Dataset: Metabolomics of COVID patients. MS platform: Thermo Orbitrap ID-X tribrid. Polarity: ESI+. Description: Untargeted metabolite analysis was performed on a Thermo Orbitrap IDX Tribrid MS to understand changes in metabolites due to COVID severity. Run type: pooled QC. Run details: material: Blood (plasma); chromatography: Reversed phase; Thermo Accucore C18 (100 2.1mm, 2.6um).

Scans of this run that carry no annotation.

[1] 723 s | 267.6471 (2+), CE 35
157.537 1000 | 184.073 598 | 148.532 566 | 129.524 506 | 104.107 483 |
267.647 466 | 138.530 370 | 95.086 345 | 206.927 332 | 112.991 271 |
140.895 253 | 81.070 223 | 176.916 222 | 109.101 219

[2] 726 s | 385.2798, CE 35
181.071 1000 | 104.107 811 | 184.073 653 | 123.042 605 | 310.982 526 |
123.080 516 | 361.280 471 | 69.070 463 | 81.070 452 | 181.083 428 |
95.086 425 | 121.062 419 | 97.065 418 | 83.086 389

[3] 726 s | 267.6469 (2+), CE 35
157.537 1000 | 95.086 656 | 148.532 652 | 206.927 597 | 184.073 585 |
129.524 528 | 267.647 522 | 104.107 452 | 138.530 437 | 81.070 425 |
109.101 411 | 176.916 375 | 83.086 346 | 158.906 315

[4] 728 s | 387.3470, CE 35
323.226 1000 | 341.236 920 | 359.246 81 | 355.252 54 | 324.229 28 |
342.239 26 | 95.086 23

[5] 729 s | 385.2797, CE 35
95.086 1000 | 319.194 983 | 111.044 820 | 123.042 754 | 109.101 725 |
69.070 715 | 83.086 703 | 121.101 646 | 97.101 645 | 163.060 617 |
301.975 574 | 315.972 530 | 184.073 515 | 255.120 504

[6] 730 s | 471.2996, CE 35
351.257 1000 | 369.267 686 | 471.299 256 | 407.319 141 | 425.294 131 |
379.324 91 | 387.278 85 | 123.042 62 | 294.918 44 | 209.078 43 |
325.161 42 | 397.335 34 | 197.078 34 | 131.002 33

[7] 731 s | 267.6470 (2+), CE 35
157.537 1000 | 206.927 953 | 95.086 748 | 129.524 637 | 148.532 617 |
267.647 612 | 109.101 570 | 184.073 559 | 158.906 554 | 176.916 548 |
81.070 515 | 104.107 475 | 138.529 449 | 209.078 413

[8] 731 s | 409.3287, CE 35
409.329 1000 | 341.179 17 | 288.024 14 | 86.096 14 | 287.030 13 |
95.086 13 | 377.285 11 | 123.117 11 | 69.070 10 | 83.086 10 |
109.101 8 | 260.029 8 | 123.042 7 | 349.200 7

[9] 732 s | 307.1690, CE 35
60.081 1000 | 183.050 205 | 165.040 126 | 247.012 70 | 261.028 66 |
197.066 38 | 229.002 36 | 279.039 31

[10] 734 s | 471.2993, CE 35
351.257 1000 | 369.267 777 | 471.300 310 | 425.294 191 | 387.278 66 |
123.042 50 | 131.002 47 | 383.283 45 | 197.078 37 | 325.162 37 |
98.975 33 | 370.271 32 | 250.894 29 | 318.792 29

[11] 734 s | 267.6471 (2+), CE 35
157.537 1000 | 206.927 815 | 95.086 757 | 148.532 630 | 184.073 553 |
109.101 534 | 158.905 530 | 129.524 433 | 140.895 415 | 176.916 399 |
104.107 392 | 81.070 391 | 188.916 363 | 83.086 332

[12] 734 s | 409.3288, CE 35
409.329 1000 | 341.180 20 | 288.024 17 | 287.030 15 | 377.286 12 |
95.086 11 | 83.086 11 | 104.107 10 | 81.070 10 | 109.101 10 |
86.097 10 | 123.081 9 | 123.042 8 | 184.073 7

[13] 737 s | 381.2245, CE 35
381.224 1000 | 209.078 644 | 69.070 643 | 81.070 509 | 95.086 481 |
109.101 399 | 91.057 372 | 276.984 346 | 223.094 336 | 292.998 335 |
184.073 329 | 285.990 329 | 265.271 323 | 295.993 318

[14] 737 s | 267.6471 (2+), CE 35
206.927 1000 | 95.086 834 | 157.537 686 | 158.905 618 | 176.916 588 |
129.524 553 | 140.895 533 | 109.101 468 | 188.916 463 | 148.532 454 |
83.086 439 | 184.073 439 | 104.107 425 | 81.070 387

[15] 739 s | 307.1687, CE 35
60.081 1000 | 183.050 232 | 165.040 118 | 261.028 76 | 247.012 75 |
197.066 47 | 279.039 41 | 229.002 39

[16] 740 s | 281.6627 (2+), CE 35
267.963 1000 | 202.895 967 | 220.906 931 | 191.946 698 | 104.107 666 |
234.923 591 | 184.073 499 | 157.538 464 | 95.085 412 | 240.099 393 |
239.968 384 | 323.226 363 | 138.529 353 | 208.883 339

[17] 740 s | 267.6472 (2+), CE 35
95.086 1000 | 224.937 842 | 109.101 735 | 81.070 685 | 176.916 667 |
238.953 569 | 166.543 544 | 194.927 531 | 83.086 522 | 206.927 492 |
145.537 440 | 138.530 428 | 184.073 412 | 157.537 384

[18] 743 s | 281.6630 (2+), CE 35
220.906 1000 | 202.895 817 | 157.537 676 | 191.946 639 | 267.962 597 |
104.107 564 | 148.532 530 | 184.073 498 | 239.967 496 | 234.922 408 |
129.524 401 | 138.529 369 | 222.898 335 | 281.663 289

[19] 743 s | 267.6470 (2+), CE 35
224.937 1000 | 95.085 857 | 81.070 658 | 176.916 624 | 109.101 619 |
238.953 578 | 206.927 547 | 194.927 537 | 83.086 508 | 184.073 450 |
138.530 446 | 166.543 404 | 209.078 400 | 157.537 398

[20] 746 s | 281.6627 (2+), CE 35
157.537 1000 | 104.107 724 | 184.073 711 | 148.532 702 | 281.663 677 |
220.906 583 | 202.895 536 | 129.524 509 | 267.963 500 | 138.530 339 |
112.991 286 | 120.519 282 | 191.946 280 | 192.911 247

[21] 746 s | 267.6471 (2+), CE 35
95.086 1000 | 224.937 987 | 176.916 850 | 194.927 740 | 238.953 595 |
206.927 535 | 81.070 484 | 83.086 478 | 209.078 456 | 109.101 448 |
157.537 419 | 166.543 397 | 138.530 372 | 97.101 363

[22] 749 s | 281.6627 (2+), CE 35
157.537 1000 | 148.532 797 | 184.073 605 | 281.663 572 | 129.524 562 |
104.107 506 | 138.530 383 | 112.991 295 | 120.519 244 | 86.097 237 |
272.658 201 | 220.906 196 | 290.668 187 | 267.963 185

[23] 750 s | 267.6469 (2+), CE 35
224.937 1000 | 95.085 797 | 238.953 637 | 176.916 588 | 109.101 578 |
194.926 539 | 206.927 508 | 81.070 490 | 209.078 384 | 83.086 347 |
184.073 342 | 208.942 333 | 104.107 317 | 166.543 294

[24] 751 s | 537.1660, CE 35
282.279 1000 | 300.062 272 | 299.062 265 | 281.295 245 | 299.306 186 |
167.055 119 | 504.108 75 | 91.057 50 | 345.976 47 | 416.037 45 |
104.107 44 | 344.976 32 | 239.095 30 | 360.029 28

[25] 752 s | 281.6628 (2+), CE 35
157.537 1000 | 148.532 706 | 129.524 646 | 184.073 645 | 281.663 628 |
104.107 441 | 112.991 324 | 138.530 315 | 120.519 258 | 272.657 230 |
131.002 211 | 290.668 210 | 86.096 208 | 240.099 147

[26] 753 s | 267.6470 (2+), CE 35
206.927 1000 | 158.905 800 | 95.085 757 | 176.916 619 | 140.895 595 |
157.537 542 | 188.916 471 | 109.101 389 | 81.070 380 | 184.073 336 |
209.078 333 | 83.086 326 | 148.532 304 | 84.960 298

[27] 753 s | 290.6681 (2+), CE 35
262.989 1000 | 181.017 812 | 199.028 562 | 244.979 376 | 163.007 374 |
281.000 252 | 183.033 193 | 84.960 177 | 165.022 152 | 147.983 112 |
104.107 106 | 165.994 101 | 149.548 90 | 277.006 88

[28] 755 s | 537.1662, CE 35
282.279 1000 | 281.295 252 | 299.061 203 | 299.305 198 | 300.062 195 |
167.055 90 | 504.107 48 | 91.057 34 | 416.037 30 | 345.976 28 |
239.095 22 | 360.028 21 | 344.976 20

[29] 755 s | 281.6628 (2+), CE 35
157.537 1000 | 148.532 679 | 184.073 614 | 129.524 583 | 281.663 555 |
104.107 469 | 138.530 385 | 112.991 286 | 120.519 259 | 86.097 227 |
272.658 219 | 131.002 202 | 220.906 158 | 240.099 154

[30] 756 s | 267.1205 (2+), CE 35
267.120 1000 | 224.937 417 | 238.953 295 | 176.916 294 | 95.086 292 |
194.927 274 | 206.927 266 | 81.070 168 | 209.079 166 | 109.101 166 |
138.529 152 | 84.960 134 | 184.073 133 | 208.942 128

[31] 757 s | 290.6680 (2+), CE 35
262.990 1000 | 181.017 859 | 199.028 576 | 163.007 400 | 244.979 377 |
281.001 279 | 183.033 182 | 165.022 144 | 147.983 143 | 84.960 115 |
165.994 109 | 222.485 86 | 216.950 78 | 213.043 75

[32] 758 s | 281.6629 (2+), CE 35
138.530 1000 | 166.543 999 | 104.107 976 | 184.073 951 | 157.537 898 |
145.537 638 | 281.663 616 | 173.550 560 | 220.906 518 | 290.668 485 |
164.545 416 | 86.096 415 | 131.001 356 | 341.236 328

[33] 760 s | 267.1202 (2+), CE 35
267.120 1000 | 206.927 619 | 158.906 418 | 176.916 380 | 140.895 327 |
188.916 308 | 157.537 258 | 109.101 232 | 95.086 205 | 209.078 180 |
129.524 173 | 84.960 167 | 220.943 157 | 148.532 132

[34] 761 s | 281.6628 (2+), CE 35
166.543 1000 | 138.530 968 | 184.073 846 | 157.537 832 | 145.537 701 |
104.107 689 | 220.906 626 | 173.551 544 | 281.663 525 | 164.545 466 |
290.668 451 | 240.909 444 | 267.963 421 | 238.916 406

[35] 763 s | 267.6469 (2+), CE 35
206.927 1000 | 158.905 771 | 176.916 705 | 140.895 620 | 188.916 604 |
157.537 344 | 95.086 293 | 209.078 256 | 84.960 250 | 220.943 247 |
194.927 210 | 81.070 210 | 109.101 205 | 207.927 186

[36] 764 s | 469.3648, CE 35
469.364 1000 | 123.080 33 | 123.041 30 | 95.085 27 | 69.070 25 |
197.078 24 | 149.023 23 | 281.135 20 | 345.946 20 | 115.848 20 |
86.096 20 | 325.162 18 | 330.013 17 | 381.153 17

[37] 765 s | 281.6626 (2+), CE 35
157.537 1000 | 220.906 891 | 202.895 759 | 281.663 656 | 148.532 651 |
184.073 649 | 104.107 576 | 129.524 521 | 267.962 409 | 112.991 399 |
120.519 370 | 234.923 362 | 138.530 302 | 192.911 273

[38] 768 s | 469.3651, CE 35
469.367 1000 | 329.173 53 | 189.016 40 | 123.081 33 | 95.086 31 |
69.070 22 | 235.097 22 | 181.083 20 | 262.304 19 | 80.918 18 |
83.086 18 | 267.316 17

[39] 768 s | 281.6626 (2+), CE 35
202.895 1000 | 220.906 917 | 157.537 843 | 148.532 529 | 129.524 527 |
281.663 518 | 104.107 476 | 184.073 471 | 234.922 416 | 267.962 405 |
191.946 401 | 222.898 389 | 192.911 354 | 174.900 305

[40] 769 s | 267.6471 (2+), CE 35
224.937 1000 | 194.927 687 | 176.916 641 | 206.927 500 | 238.953 496 |
84.960 294 | 208.942 273 | 158.906 245 | 209.079 243 | 95.086 243 |
190.932 238 | 140.895 236 | 104.107 195 | 109.101 192

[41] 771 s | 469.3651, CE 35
469.364 1000 | 329.172 17 | 189.015 14 | 104.107 12 | 95.086 9 |
401.124 8 | 149.023 8 | 116.939 8 | 177.146 7 | 69.070 7 |
355.172 7 | 137.966 6 | 131.049 6 | 199.960 6

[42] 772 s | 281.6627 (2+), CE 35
220.907 1000 | 202.896 980 | 157.538 704 | 148.532 513 | 267.963 501 |
281.664 445 | 234.923 420 | 184.074 408 | 129.525 400 | 192.911 382 |
84.960 358 | 174.901 353 | 239.968 351 | 156.890 344

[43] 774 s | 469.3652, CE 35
469.365 1000 | 95.085 10 | 197.078 10 | 209.079 9 | 123.080 8 |
69.070 7 | 149.023 7 | 117.065 6 | 149.946 6 | 158.887 5

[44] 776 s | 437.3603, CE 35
437.359 1000 | 69.070 23 | 109.101 21 | 364.989 20 | 95.085 17 |
97.101 17 | 83.085 14 | 71.085 14 | 373.226 14 | 87.111 13 |
81.070 13 | 123.117 13 | 217.251 12 | 163.839 11

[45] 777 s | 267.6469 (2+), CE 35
206.927 1000 | 158.905 719 | 140.895 621 | 176.916 611 | 188.916 500 |
220.942 309 | 84.960 281 | 207.927 214 | 194.926 213 | 95.086 172 |
224.937 167 | 209.078 161 | 267.647 150 | 184.073 150

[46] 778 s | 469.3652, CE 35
469.365 1000 | 123.080 83 | 123.041 61 | 69.070 59 | 267.915 37 |
181.083 36 | 84.959 34 | 95.086 34 | 109.101 34 | 97.065 32 |
396.710 32 | 89.019 31 | 96.000 30

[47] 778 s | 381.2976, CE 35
381.297 1000 | 209.078 60 | 123.042 59 | 109.101 50 | 223.093 48 |
307.151 46 | 283.994 45 | 233.151 45 | 278.982 45 | 84.960 45 |
265.272 43 | 81.070 43 | 83.085 42 | 179.104 41

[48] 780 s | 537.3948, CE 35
537.394 1000 | 282.279 104 | 281.295 27 | 299.305 20 | 104.107 5

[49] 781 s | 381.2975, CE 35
381.297 1000 | 209.079 103 | 123.042 87 | 95.086 75 | 109.101 65 |
321.166 62 | 318.995 61 | 265.272 58 | 123.080 58 | 293.173 53 |
293.136 52 | 179.104 49 | 237.008 45 | 81.070 45

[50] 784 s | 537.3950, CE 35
537.394 1000 | 282.279 103 | 281.295 28 | 299.305 21 | 184.073 5

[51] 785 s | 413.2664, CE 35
86.097 1000 | 91.054 845 | 163.016 702 | 351.216 644 | 92.058 575 |
369.227 541 | 95.086 515 | 109.102 503 | 115.000 484 | 231.975 461 |
132.829 452 | 321.261 449 | 395.365 444 | 139.053 426

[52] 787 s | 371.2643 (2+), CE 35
371.268 1000 | 355.074 474 | 285.013 397 | 362.263 376 | 91.058 240 |
198.970 215 | 197.079 188 | 180.959 180 | 264.271 162 | 86.097 142 |
337.019 140 | 362.765 132 | 268.267 120 | 267.048 113

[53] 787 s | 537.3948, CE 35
537.395 1000 | 282.279 118 | 281.295 27 | 299.306 24 | 184.073 8

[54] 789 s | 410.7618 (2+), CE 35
343.194 1000 | 478.329 605 | 344.198 163 | 479.333 127 | 163.015 62 |
125.000 55 | 419.256 50 | 361.205 33 | 319.194 29 | 410.763 25 |
502.329 23 | 184.073 22

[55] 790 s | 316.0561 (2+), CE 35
316.056 1000 | 288.052 72 | 325.061 62 | 279.047 61 | 251.042 54 |
91.057 47 | 288.553 36 | 149.045 33 | 429.038 33 | 355.019 32 |
299.011 23 | 325.562 23 | 411.029 22 | 279.547 21

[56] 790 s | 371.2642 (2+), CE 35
371.267 1000 | 355.072 617 | 285.012 530 | 362.262 329 | 91.058 295 |
198.969 209 | 264.271 204 | 362.763 187 | 180.958 159 | 197.078 153 |
240.032 132 | 86.097 127 | 268.980 122 | 243.639 120

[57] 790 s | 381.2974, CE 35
381.297 1000 | 209.078 122 | 265.272 92 | 95.086 86 | 318.995 72 |
292.998 64 | 83.086 61 | 267.120 56 | 223.094 55 | 109.101 53 |
151.148 52 | 84.960 48 | 276.985 46 | 321.166 45

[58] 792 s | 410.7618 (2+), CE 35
343.194 1000 | 478.329 694 | 344.197 145 | 479.332 141 | 361.204 118 |
163.015 65 | 419.255 62 | 375.220 50 | 125.000 43 | 410.762 32 |
184.073 31 | 282.642 24 | 313.205 23 | 181.026 23

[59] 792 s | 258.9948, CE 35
215.040 1000 | 185.029 755 | 167.019 701 | 183.014 690 | 84.960 675 |
201.024 524 | 197.029 427 | 153.003 419 | 245.050 412 | 56.965 401 |
60.081 353 | 171.014 347 | 199.028 282 | 181.017 230

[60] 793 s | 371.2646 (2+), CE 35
371.267 1000 | 355.072 565 | 285.012 393 | 362.261 347 | 91.058 278 |
180.958 180 | 198.969 173 | 264.270 150 | 162.948 135 | 197.078 122 |
362.762 121 | 337.017 117 | 86.097 96 | 240.032 91
